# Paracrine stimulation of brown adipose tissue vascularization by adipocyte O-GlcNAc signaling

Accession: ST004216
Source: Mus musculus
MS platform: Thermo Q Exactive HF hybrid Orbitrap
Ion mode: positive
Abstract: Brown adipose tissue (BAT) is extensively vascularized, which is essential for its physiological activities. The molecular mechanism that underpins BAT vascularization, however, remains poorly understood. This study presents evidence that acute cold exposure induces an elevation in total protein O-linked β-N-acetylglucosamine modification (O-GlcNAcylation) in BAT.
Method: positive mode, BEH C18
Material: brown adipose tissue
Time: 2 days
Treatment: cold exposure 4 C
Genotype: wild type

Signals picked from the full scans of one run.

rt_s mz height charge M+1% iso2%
579 376.3187 6.7e5 - - -
579 325.2738 6.4e5 - - -
579 354.3366 3.9e5 - - -
579 284.2946 3.6e5 - - -
579 213.1675 3.3e5 - - -
580 132.9584 2.8e6 - - -
580 238.6262 2.6e6 2 24 -
580 161.0123 1.4e6 - - -
580 301.3213 1.3e6 - - -
580 150.9690 5.9e5 - - -
580 176.9847 5.0e5 - - -
580 460.2802 3.7e6 1 24 -
580 548.3721 2.9e6 1 32 -
580 157.0837 4.1e5 - - -
580 301.6488 3.3e5 - - -
581 172.0946 1.7e6 - - -
581 427.3031 1.6e6 - - -
581 241.1775 4.6e5 - - -
581 183.1358 3.3e5 - - -
581 532.3381 3.1e6 - - -
581 352.2458 2.9e6 - - -
581 348.2872 2.9e6 - - -
581 309.2272 2.9e6 - - -
581 352.1780 2.7e6 - - -
581 326.3053 2.5e6 - - -
581 341.1774 2.5e6 - - -
581 547.4044 2.3e6 1 34 -
581 308.1541 2.3e6 - - -
581 311.1891 2.2e6 - - -
581 299.1956 1.7e6 - - -
581 350.1776 1.7e6 - - -
581 325.2048 1.7e6 - - -
581 494.5664 1.6e6 1 47 -
581 347.1253 1.5e6 1 25 -
581 348.3106 1.3e6 - - -
581 506.3248 1.3e6 - - -
581 339.1841 1.3e6 - - -
581 140.0684 1.1e6 - - -
581 296.2197 8.5e5 - - -
581 340.1693 7.5e5 - - -
581 240.1571 7.2e5 - - -
581 340.1804 6.8e5 - - -
581 277.2013 6.4e5 - - -
581 194.1154 5.8e5 - - -
581 337.2348 4.8e5 - - -
581 408.3688 4.0e5 - - -
582 468.3087 2.6e6 - - -
582 537.5364 2.2e6 1 44 -
582 237.2214 1.8e6 - - -
582 504.3432 1.4e6 - - -
582 506.3610 1.1e6 - - -
582 327.1616 1.0e6 - - -
582 559.5176 7.2e5 - - -
582 280.1049 5.4e5 - - -
582 151.1160 5.2e5 - - -
582 228.1209 4.5e5 - - -
582 364.3420 3.2e5 - - -
582 309.2420 1.2e6 - - -
582 590.4235 1.0e6 - - -
582 574.4511 9.1e5 - - -
582 561.5358 7.9e5 1 39 -
582 369.2978 6.0e5 - - -
582 496.4216 4.6e5 - - -
582 200.2376 4.2e5 - - -
582 391.3419 3.8e5 - - -
583 76.0640 4.3e6 - - -
583 283.2774 3.8e6 - - -
583 76.0647 3.3e6 - - -
583 281.9567 1.3e6 - - -
583 280.9741 1.3e6 - - -
583 226.2169 1.2e6 - - -
583 283.5925 1.1e6 - - -
583 198.1856 9.9e5 - - -
583 184.1700 9.6e5 - - -
583 76.3148 8.3e5 - - -
583 313.3212 7.1e5 - - -
583 282.6043 6.5e5 - - -
583 156.1386 6.4e5 - - -
583 305.1570 5.2e5 - - -
583 457.3503 4.4e5 - - -
583 281.9368 3.8e5 - - -
583 283.5877 3.8e5 - - -
583 282.6213 3.3e5 - - -
583 195.1747 3.3e5 - - -
583 288.2870 5.1e6 1 18 -
583 247.2422 3.8e6 1 14 -
583 140.8861 2.4e6 - - -
583 301.2530 2.3e6 - - -
583 70.8194 2.2e6 - - -
583 140.8878 1.8e6 - - -
583 70.8200 1.7e6 - - -
583 569.5598 1.6e6 1 51 -
583 283.2900 1.3e6 - - -
583 568.5673 1.1e6 - - -
583 141.1369 9.8e5 - - -
583 91.0544 8.6e5 - - -
583 486.2964 8.0e5 - - -
583 170.1542 7.9e5 - - -
583 441.8890 7.9e5 - - -
583 141.1387 7.7e5 - - -
